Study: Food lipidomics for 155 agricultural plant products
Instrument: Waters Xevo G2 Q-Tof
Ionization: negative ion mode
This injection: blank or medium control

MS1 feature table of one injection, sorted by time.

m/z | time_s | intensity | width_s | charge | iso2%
144.876 | 573 | 3.1e2 | 2 | - | -
255.820 | 573 | 1.8e2 | 2 | - | -
195.813 | 573 | 4.5e2 | 2 | - | -
119.945 | 573 | 1.2e2 | 3 | - | -
494.114 | 574 | 2.3e2 | 3 | - | -
160.839 | 574 | 2.9e2 | 3 | - | -
130.042 | 574 | 2.1e2 | 2 | - | -
696.462 | 574 | 3.2e2 | 1 | - | -
162.838 | 574 | 1.9e2 | 2 | - | -
107.027 | 574 | 1.2e2 | 1 | - | -
142.885 | 575 | 2.3e2 | 2 | - | -
136.050 | 575 | 1.8e2 | 2 | - | -
139.052 | 575 | 1.2e2 | 2 | - | -
255.826 | 575 | 1.7e2 | 2 | - | -
137.035 | 575 | 1.3e2 | 2 | - | -
142.880 | 575 | 3.7e2 | 3 | - | -
139.005 | 575 | 3.2e2 | 2 | - | -
127.049 | 575 | 1.4e2 | 2 | - | -
322.715 | 575 | 4.5e2 | 2 | - | -
494.111 | 575 | 3.4e2 | 2 | - | -
693.455 | 575 | 1.9e2 | 2 | - | -
167.877 | 576 | 1.1e2 | 2 | - | -
222.791 | 576 | 1.1e2 | 2 | - | -
231.930 | 576 | 1.5e2 | 1 | - | -
255.819 | 576 | 1.2e2 | 2 | - | -
181.932 | 576 | 1.4e2 | 4 | - | -
106.037 | 576 | 1.1e2 | 1 | - | -
146.964 | 576 | 2.6e2 | 2 | - | -
201.957 | 576 | 2.4e2 | 2 | - | -
199.803 | 577 | 2.7e2 | 3 | - | -
120.054 | 577 | 1.3e2 | 3 | - | -
324.705 | 577 | 1.2e2 | 2 | - | -
695.456 | 577 | 4.3e2 | 3 | - | -
123.054 | 577 | 1.9e2 | 2 | - | -
119.027 | 577 | 1.7e2 | 1 | - | -
144.881 | 578 | 4.8e2 | 4 | - | -
221.842 | 578 | 3.5e2 | 5 | - | -
216.908 | 578 | 3.1e2 | 3 | - | -
106.041 | 578 | 2.7e2 | 9 | - | -
112.982 | 578 | 2.2e2 | 1 | - | -
127.050 | 578 | 2.9e2 | 2 | - | -
130.042 | 579 | 2.4e2 | 2 | - | -
257.814 | 579 | 2.3e2 | 2 | - | -
492.105 | 579 | 1.4e2 | 2 | - | -
696.471 | 579 | 1.6e2 | 6 | - | -
174.952 | 579 | 1.2e2 | 3 | - | -
197.809 | 580 | 4.9e2 | 2 | - | -
324.963 | 580 | 1.7e2 | 1 | - | -
221.843 | 580 | 3.9e2 | 4 | - | -
261.893 | 580 | 1.7e2 | 2 | - | -
494.106 | 580 | 1.4e2 | 3 | - | -
123.055 | 580 | 2.3e2 | 3 | - | -
286.756 | 581 | 2.5e2 | 1 | - | -
255.820 | 581 | 3.9e2 | 3 | - | -
199.804 | 581 | 2.6e2 | 2 | - | -
134.034 | 581 | 1.8e2 | 2 | - | -
154.920 | 581 | 1.6e2 | 2 | - | -
673.479 | 581 | 1.6e2 | 1 | - | -
485.277 | 582 | 1.6e2 | 2 | - | -
187.947 | 582 | 3.3e2 | 2 | - | -
697.488 | 582 | 2.8e2 | 2 | - | -
124.050 | 582 | 1.6e2 | 3 | - | -
669.447 | 583 | 4.0e2 | 4 | - | -
257.817 | 583 | 2.4e2 | 3 | - | -
324.714 | 583 | 2.2e2 | 1 | - | -
695.470 | 583 | 3.3e2 | 1 | - | -
144.881 | 583 | 3.7e2 | 3 | - | -
492.112 | 583 | 1.8e2 | 2 | - | -
182.836 | 584 | 3.4e2 | 4 | - | -
123.056 | 584 | 3.1e2 | 1 | - | -
318.715 | 584 | 2.4e2 | 2 | - | -
195.811 | 585 | 4.7e2 | 4 | - | -
160.840 | 585 | 2.6e2 | 4 | - | -
107.024 | 585 | 1.3e2 | 1 | - | -
142.881 | 585 | 3.4e2 | 1 | - | -
136.050 | 585 | 2.4e2 | 2 | - | -
201.955 | 585 | 1.7e2 | 2 | - | -
146.963 | 585 | 2.6e2 | 3 | - | -
146.971 | 586 | 3.3e2 | 2 | - | -
693.446 | 586 | 2.2e2 | 2 | - | -
187.935 | 586 | 2.7e2 | 1 | - | -
182.839 | 586 | 2.5e2 | 1 | - | -
122.035 | 586 | 1.2e2 | 2 | - | -
672.467 | 587 | 2.0e2 | 4 | - | -
146.882 | 587 | 1.9e2 | 2 | - | -
197.805 | 587 | 4.4e2 | 2 | - | -
106.036 | 587 | 2.6e2 | 2 | - | -
216.906 | 587 | 2.5e2 | 1 | - | -
110.044 | 587 | 2.4e2 | 1 | - | -
257.824 | 588 | 1.7e2 | 1 | - | -
199.804 | 588 | 2.8e2 | 3 | - | -
318.716 | 588 | 1.8e2 | 2 | - | -
124.050 | 588 | 3.1e2 | 1 | - | -
288.898 | 588 | 3.0e2 | 2 | - | -
136.052 | 588 | 1.2e2 | 2 | - | -
324.710 | 589 | 3.3e2 | 2 | - | -
148.051 | 589 | 3.2e2 | 1 | - | -
201.955 | 589 | 1.5e2 | 3 | - | -
485.281 | 589 | 3.7e2 | 1 | - | -
130.036 | 589 | 1.2e2 | 4 | - | -
224.900 | 589 | 1.2e2 | 2 | - | -
324.717 | 590 | 2.4e2 | 2 | - | -
134.034 | 590 | 1.2e2 | 3 | - | -
223.842 | 590 | 1.5e2 | 3 | - | -
127.054 | 591 | 1.2e2 | 4 | - | -
139.009 | 591 | 4.3e2 | 1 | - | -
216.912 | 591 | 3.9e2 | 2 | - | -
195.810 | 592 | 4.3e2 | 7 | - | -
123.055 | 592 | 1.9e2 | 1 | - | -
197.811 | 592 | 5.0e2 | 2 | - | -
125.037 | 592 | 2.5e2 | 3 | - | -
671.471 | 592 | 4.4e2 | 2 | - | -
257.817 | 592 | 2.3e2 | 1 | - | -
199.798 | 593 | 2.0e2 | 2 | - | -
162.844 | 593 | 1.9e2 | 4 | - | -
698.473 | 593 | 1.5e2 | 2 | - | -
160.842 | 593 | 1.3e2 | 5 | - | -
322.713 | 593 | 4.0e2 | 3 | - | -
485.283 | 593 | 2.6e2 | 2 | - | -
696.461 | 593 | 2.2e2 | 8 | - | -
432.619 | 594 | 1.4e2 | 2 | - | -
324.713 | 594 | 3.0e2 | 5 | - | -
729.434 | 594 | 1.8e2 | 2 | - | -
261.886 | 594 | 2.3e2 | 2 | - | -
670.459 | 594 | 3.0e2 | 3 | - | -
127.050 | 594 | 1.5e2 | 3 | - | -
122.036 | 594 | 1.4e2 | 4 | - | -
139.008 | 595 | 2.3e2 | 2 | - | -
106.042 | 595 | 3.8e2 | 2 | - | -
221.842 | 595 | 2.8e2 | 2 | - | -
106.037 | 595 | 3.2e2 | 2 | - | -
138.020 | 595 | 1.9e2 | 1 | - | -
181.941 | 596 | 1.6e2 | 2 | - | -
124.052 | 597 | 3.0e2 | 1 | - | -
485.278 | 597 | 1.4e2 | 2 | - | -
162.839 | 597 | 1.4e2 | 2 | - | -
430.630 | 597 | 1.4e2 | 2 | - | -
320.714 | 597 | 4.2e2 | 1 | - | -
670.452 | 597 | 2.1e2 | 3 | - | -
261.890 | 597 | 1.4e2 | 2 | - | -
167.882 | 598 | 1.7e2 | 1 | - | -
195.811 | 598 | 4.9e2 | 2 | - | -
110.041 | 599 | 1.7e2 | 2 | - | -
182.834 | 599 | 2.4e2 | 2 | - | -
318.718 | 599 | 2.1e2 | 5 | - | -
121.030 | 599 | 1.6e2 | 1 | - | -
672.473 | 599 | 2.1e2 | 2 | - | -
219.845 | 599 | 4.8e2 | 6 | - | -
697.462 | 599 | 2.0e2 | 2 | - | -
138.023 | 599 | 1.8e2 | 3 | - | -
255.819 | 600 | 2.0e2 | 2 | - | -
261.892 | 600 | 1.7e2 | 1 | - | -
669.448 | 600 | 4.1e2 | 1 | - | -
148.058 | 600 | 1.4e2 | 1 | - | -
695.469 | 601 | 4.0e2 | 3 | - | -
182.837 | 601 | 2.7e2 | 2 | - | -
142.884 | 602 | 3.5e2 | 2 | - | -
181.938 | 602 | 1.6e2 | 2 | - | -
318.716 | 602 | 3.5e2 | 1 | - | -
324.712 | 603 | 3.8e2 | 1 | - | -
150.067 | 603 | 1.9e2 | 4 | - | -
146.966 | 603 | 3.2e2 | 5 | - | -
162.838 | 603 | 2.7e2 | 2 | - | -
182.833 | 603 | 2.6e2 | 1 | - | -
134.039 | 603 | 2.0e2 | 2 | - | -
136.051 | 603 | 1.6e2 | 2 | - | -
124.052 | 604 | 2.4e2 | 1 | - | -
121.035 | 604 | 1.9e2 | 3 | - | -
430.632 | 604 | 1.3e2 | 1 | - | -
127.047 | 604 | 3.4e2 | 1 | - | -
670.454 | 604 | 1.4e2 | 2 | - | -
669.441 | 605 | 4.5e2 | 1 | - | -
221.841 | 605 | 3.7e2 | 2 | - | -
195.819 | 605 | 1.3e2 | 2 | - | -
672.471 | 605 | 2.4e2 | 2 | - | -
106.038 | 605 | 2.2e2 | 1 | - | -
151.056 | 605 | 1.2e2 | 2 | - | -
697.459 | 605 | 1.2e2 | 1 | - | -
695.458 | 606 | 4.8e2 | 1 | - | -
492.103 | 606 | 1.8e2 | 1 | - | -
106.041 | 607 | 2.2e2 | 2 | - | -
110.042 | 608 | 3.0e2 | 2 | - | -
130.041 | 608 | 1.4e2 | 6 | - | -
322.962 | 608 | 1.3e2 | 2 | - | -
169.874 | 609 | 3.7e2 | 1 | - | -
255.824 | 609 | 2.9e2 | 2 | - | -
146.961 | 609 | 1.9e2 | 1 | - | -
669.453 | 609 | 3.2e2 | 1 | - | -
324.956 | 609 | 1.3e2 | 3 | - | -
318.718 | 609 | 3.0e2 | 5 | - | -
324.720 | 610 | 1.6e2 | 1 | - | -
137.011 | 610 | 1.9e2 | 3 | - | -
216.914 | 610 | 1.7e2 | 1 | - | -
320.717 | 610 | 4.7e2 | 2 | - | -
261.895 | 610 | 2.9e2 | 1 | - | -
696.466 | 610 | 1.8e2 | 3 | - | -
224.899 | 611 | 3.3e2 | 2 | - | -
182.836 | 611 | 2.9e2 | 4 | - | -
182.841 | 611 | 2.5e2 | 3 | - | -
231.933 | 611 | 2.1e2 | 4 | - | -
672.464 | 611 | 1.3e2 | 4 | - | -
324.714 | 612 | 3.3e2 | 5 | - | -
123.055 | 612 | 2.7e2 | 2 | - | -
195.809 | 612 | 4.4e2 | 3 | - | -
693.438 | 612 | 3.0e2 | 3 | - | -
119.947 | 612 | 1.7e2 | 4 | - | -
107.023 | 612 | 1.2e2 | 3 | - | -
148.051 | 613 | 2.1e2 | 3 | - | -
199.805 | 613 | 2.8e2 | 3 | - | -
146.965 | 613 | 2.6e2 | 4 | - | -
492.111 | 613 | 1.4e2 | 5 | - | -
110.043 | 613 | 4.6e2 | 3 | - | -
324.709 | 613 | 2.8e2 | 2 | - | -
146.880 | 613 | 1.6e2 | 5 | - | -
201.948 | 614 | 2.1e2 | 2 | - | -
121.035 | 614 | 1.9e2 | 2 | - | -
134.033 | 614 | 1.7e2 | 2 | - | -
320.719 | 614 | 4.1e2 | 5 | - | -
485.285 | 614 | 2.6e2 | 5 | - | -
187.863 | 614 | 1.2e2 | 2 | - | -
695.468 | 615 | 3.8e2 | 1 | - | -
124.051 | 615 | 2.3e2 | 2 | - | -
494.100 | 615 | 4.0e2 | 1 | - | -
169.873 | 615 | 1.5e2 | 2 | - | -
138.020 | 616 | 1.6e2 | 1 | - | -
144.881 | 616 | 4.9e2 | 2 | - | -
286.755 | 616 | 2.0e2 | 3 | - | -
146.879 | 616 | 1.8e2 | 4 | - | -
322.719 | 617 | 4.6e2 | 2 | - | -
134.033 | 617 | 2.2e2 | 1 | - | -
322.715 | 617 | 4.6e2 | 1 | - | -
696.462 | 617 | 4.1e2 | 1 | - | -
142.882 | 617 | 3.2e2 | 5 | - | -
167.882 | 617 | 2.2e2 | 2 | - | -
136.054 | 617 | 2.2e2 | 2 | - | -
199.803 | 618 | 3.5e2 | 2 | - | -
672.464 | 618 | 2.3e2 | 5 | - | -
485.282 | 618 | 2.7e2 | 1 | - | -
151.052 | 618 | 1.6e2 | 3 | - | -
123.056 | 618 | 1.7e2 | 2 | - | -
197.809 | 619 | 3.9e2 | 1 | - | -
127.049 | 619 | 1.6e2 | 1 | - | -
263.886 | 619 | 3.3e2 | 2 | - | -
673.480 | 619 | 1.4e2 | 1 | - | -
695.462 | 620 | 3.9e2 | 2 | - | -
106.039 | 620 | 1.4e2 | 2 | - | -
485.275 | 620 | 2.1e2 | 2 | - | -
110.038 | 620 | 1.6e2 | 1 | - | -
162.837 | 620 | 3.0e2 | 2 | - | -
124.051 | 621 | 2.2e2 | 1 | - | -
669.448 | 621 | 4.7e2 | 2 | - | -
150.070 | 621 | 1.2e2 | 1 | - | -
257.821 | 621 | 3.5e2 | 2 | - | -
138.067 | 621 | 1.6e2 | 1 | - | -
297.870 | 621 | 1.4e2 | 2 | - | -
261.881 | 621 | 1.8e2 | 1 | - | -
201.959 | 621 | 1.6e2 | 1 | - | -
181.940 | 622 | 1.8e2 | 2 | - | -
127.049 | 622 | 2.9e2 | 2 | - | -
182.835 | 622 | 2.3e2 | 2 | - | -
160.843 | 622 | 2.3e2 | 5 | - | -
693.450 | 622 | 2.1e2 | 1 | - | -
136.050 | 623 | 2.7e2 | 2 | - | -
137.013 | 623 | 1.5e2 | 2 | - | -
123.056 | 623 | 2.8e2 | 2 | - | -
669.441 | 623 | 2.6e2 | 4 | - | -
791.398 | 623 | 2.2e2 | 2 | - | -
231.929 | 623 | 1.8e2 | 2 | - | -
133.037 | 623 | 2.0e2 | 3 | - | -
181.936 | 623 | 2.0e2 | 2 | - | -
106.042 | 624 | 2.5e2 | 2 | - | -
106.040 | 624 | 3.6e2 | 3 | - | -
261.894 | 624 | 1.3e2 | 3 | - | -
671.470 | 624 | 4.6e2 | 3 | - | -
670.446 | 624 | 2.2e2 | 2 | - | -
221.841 | 625 | 4.6e2 | 5 | - | -
112.999 | 625 | 1.2e2 | 3 | - | -
320.715 | 625 | 4.8e2 | 8 | - | -
195.808 | 625 | 4.1e2 | 5 | - | -
430.634 | 625 | 2.2e2 | 3 | - | -
219.843 | 625 | 3.8e2 | 3 | - | -
139.002 | 625 | 1.4e2 | 2 | - | -
187.942 | 626 | 1.6e2 | 1 | - | -
148.052 | 626 | 1.4e2 | 4 | - | -
123.054 | 626 | 1.4e2 | 2 | - | -
734.445 | 626 | 1.2e2 | 2 | - | -
219.848 | 626 | 4.2e2 | 2 | - | -
324.713 | 626 | 3.3e2 | 3 | - | -
695.463 | 627 | 4.0e2 | 2 | - | -
142.878 | 627 | 1.8e2 | 2 | - | -
672.457 | 627 | 3.7e2 | 1 | - | -
139.007 | 628 | 4.2e2 | 2 | - | -
324.708 | 628 | 2.6e2 | 2 | - | -
146.965 | 628 | 3.0e2 | 2 | - | -
123.054 | 628 | 1.4e2 | 1 | - | -
142.882 | 628 | 4.1e2 | 3 | - | -
141.941 | 628 | 2.9e2 | 2 | - | -
695.473 | 628 | 2.3e2 | 2 | - | -
671.475 | 629 | 5.0e2 | 2 | - | -
221.840 | 629 | 3.0e2 | 2 | - | -
146.880 | 629 | 1.6e2 | 3 | - | -
195.815 | 630 | 4.4e2 | 2 | - | -
160.842 | 630 | 2.1e2 | 4 | - | -
182.982 | 630 | 1.9e2 | 2 | - | -
136.053 | 631 | 1.6e2 | 3 | - | -
257.814 | 631 | 2.7e2 | 1 | - | -
485.277 | 631 | 2.7e2 | 1 | - | -
112.998 | 631 | 2.2e2 | 1 | - | -
261.891 | 631 | 1.9e2 | 2 | - | -
148.051 | 631 | 1.5e2 | 3 | - | -
693.445 | 632 | 2.4e2 | 3 | - | -
255.817 | 632 | 2.2e2 | 2 | - | -
120.020 | 632 | 1.1e2 | 2 | - | -
286.753 | 632 | 3.0e2 | 2 | - | -
120.053 | 632 | 1.4e2 | 1 | - | -
693.458 | 632 | 2.5e2 | 3 | - | -
146.963 | 633 | 3.4e2 | 4 | - | -
695.449 | 633 | 3.3e2 | 2 | - | -
182.836 | 633 | 1.9e2 | 2 | - | -
669.461 | 633 | 4.1e2 | 2 | - | -
122.034 | 633 | 3.4e2 | 1 | - | -
139.006 | 633 | 1.6e2 | 2 | - | -
430.635 | 633 | 1.3e2 | 3 | - | -
134.035 | 634 | 2.5e2 | 2 | - | -
154.919 | 634 | 2.3e2 | 1 | - | -
486.287 | 634 | 1.3e2 | 3 | - | -
216.916 | 635 | 2.0e2 | 3 | - | -
124.047 | 635 | 1.7e2 | 2 | - | -
671.473 | 635 | 4.8e2 | 4 | - | -
320.714 | 635 | 4.1e2 | 3 | - | -
492.113 | 635 | 1.9e2 | 4 | - | -
169.881 | 635 | 1.7e2 | 1 | - | -
120.060 | 635 | 1.5e2 | 1 | - | -
672.466 | 635 | 2.0e2 | 2 | - | -
282.911 | 635 | 1.6e2 | 3 | - | -
119.949 | 636 | 1.3e2 | 3 | - | -
255.827 | 636 | 2.0e2 | 1 | - | -
257.818 | 636 | 1.4e2 | 3 | - | -
124.052 | 636 | 2.2e2 | 3 | - | -
286.755 | 636 | 1.6e2 | 1 | - | -
187.944 | 637 | 3.1e2 | 3 | - | -
696.470 | 637 | 1.8e2 | 3 | - | -
138.020 | 637 | 1.8e2 | 1 | - | -
106.042 | 637 | 2.9e2 | 1 | - | -
221.844 | 637 | 3.7e2 | 2 | - | -
201.960 | 638 | 1.8e2 | 1 | - | -
127.055 | 638 | 1.8e2 | 4 | - | -
697.488 | 638 | 1.4e2 | 3 | - | -
485.277 | 638 | 1.6e2 | 2 | - | -
695.478 | 638 | 3.0e2 | 3 | - | -
110.038 | 639 | 1.3e2 | 3 | - | -
137.035 | 639 | 2.4e2 | 1 | - | -
120.057 | 639 | 1.6e2 | 2 | - | -
199.807 | 639 | 2.0e2 | 4 | - | -
256.871 | 639 | 1.9e2 | 1 | - | -
136.053 | 639 | 1.3e2 | 2 | - | -
197.810 | 639 | 4.5e2 | 4 | - | -
139.009 | 639 | 2.7e2 | 5 | - | -
112.040 | 639 | 2.3e2 | 2 | - | -
148.054 | 639 | 2.2e2 | 2 | - | -
144.881 | 640 | 4.0e2 | 8 | - | -
288.752 | 640 | 3.0e2 | 2 | - | -
160.841 | 640 | 2.6e2 | 3 | - | -
693.456 | 641 | 2.1e2 | 2 | - | -
146.880 | 641 | 1.9e2 | 3 | - | -
324.718 | 641 | 2.2e2 | 3 | - | -
669.453 | 641 | 2.0e2 | 2 | - | -
485.292 | 641 | 1.4e2 | 2 | - | -
124.051 | 641 | 2.5e2 | 1 | - | -
187.943 | 641 | 2.0e2 | 2 | - | -
261.894 | 642 | 2.4e2 | 2 | - | -
672.460 | 642 | 2.3e2 | 2 | - | -
130.042 | 642 | 2.3e2 | 3 | - | -
182.838 | 642 | 4.7e2 | 1 | - | -
318.718 | 643 | 2.0e2 | 3 | - | -
124.052 | 643 | 2.0e2 | 1 | - | -
121.031 | 643 | 1.2e2 | 2 | - | -
219.850 | 643 | 4.0e2 | 3 | - | -
199.802 | 643 | 2.2e2 | 3 | - | -
137.031 | 643 | 2.2e2 | 2 | - | -
181.939 | 643 | 1.7e2 | 4 | - | -
221.843 | 644 | 2.7e2 | 2 | - | -
146.963 | 644 | 4.4e2 | 2 | - | -
142.880 | 644 | 2.4e2 | 2 | - | -
136.041 | 644 | 1.8e2 | 2 | - | -
221.838 | 644 | 1.4e2 | 2 | - | -
162.840 | 644 | 2.5e2 | 5 | - | -
107.024 | 644 | 1.4e2 | 3 | - | -
157.934 | 644 | 1.3e2 | 1 | - | -
106.043 | 644 | 2.4e2 | 3 | - | -
288.758 | 644 | 2.3e2 | 2 | - | -
130.988 | 644 | 1.3e2 | 2 | - | -
122.035 | 645 | 1.6e2 | 2 | - | -
695.466 | 646 | 3.5e2 | 2 | - | -
261.888 | 646 | 1.4e2 | 2 | - | -
756.442 | 646 | 1.2e2 | 3 | - | -
492.123 | 646 | 1.9e2 | 1 | - | -
154.921 | 646 | 1.3e2 | 2 | - | -
485.268 | 646 | 1.9e2 | 1 | - | -
182.838 | 646 | 1.8e2 | 2 | - | -
